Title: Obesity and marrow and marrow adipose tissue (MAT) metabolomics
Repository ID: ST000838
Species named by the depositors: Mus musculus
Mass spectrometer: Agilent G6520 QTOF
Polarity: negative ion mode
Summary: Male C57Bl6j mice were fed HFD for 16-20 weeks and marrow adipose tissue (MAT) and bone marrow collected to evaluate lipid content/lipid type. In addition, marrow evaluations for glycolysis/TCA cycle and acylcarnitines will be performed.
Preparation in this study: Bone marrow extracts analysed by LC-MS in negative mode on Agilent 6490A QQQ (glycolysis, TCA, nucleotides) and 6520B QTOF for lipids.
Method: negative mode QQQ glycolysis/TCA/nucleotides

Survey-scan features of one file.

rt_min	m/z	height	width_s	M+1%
7.65	485.024	4.9e3	4	-
7.65	562.966	4.6e3	4	-
7.65	534.938	4.4e3	4	-
7.65	115.023	3.9e3	5	-
7.65	424.920	3.5e3	4	-
7.65	166.950	3.2e3	7	-
7.65	478.974	3.2e3	4	-
7.65	536.935	3.0e3	4	-
7.65	144.969	3.0e3	9	-
7.65	592.895	2.8e3	5	-
7.65	170.964	2.4e3	6	-
7.67	283.042	6.9e3	6	-
7.67	181.051	6.2e3	5	-
7.67	108.992	5.9e3	7	-
7.67	216.051	5.1e3	6	-
7.67	307.006	4.9e3	5	-
7.67	208.958	4.4e3	6	-
7.67	352.064	3.6e3	5	-
7.67	340.999	3.2e3	4	-
7.67	243.061	2.9e3	5	-
7.67	444.904	2.3e3	108	-
7.67	218.104	2.2e3	7	-
7.67	446.902	1.7e3	38	-
7.69	250.970	5.8e3	5	-
7.69	233.005	5.2e3	7	-
7.69	498.958	4.9e3	4	-
7.69	190.996	4.9e3	6	-
7.69	389.006	4.7e3	5	-
7.69	499.037	4.7e3	6	-
7.69	87.010	3.9e3	8	-
7.69	130.064	3.7e3	5	-
7.69	174.057	3.6e3	6	-
7.69	216.972	3.0e3	5	-
7.69	274.931	2.9e3	4	-
7.69	276.995	2.4e3	4	-
7.69	374.045	2.1e3	7	-
7.69	116.037	1.5e3	5	-
7.70	358.998	6.6e3	7	-
7.70	253.032	5.8e3	6	-
7.70	439.020	4.6e3	8	-
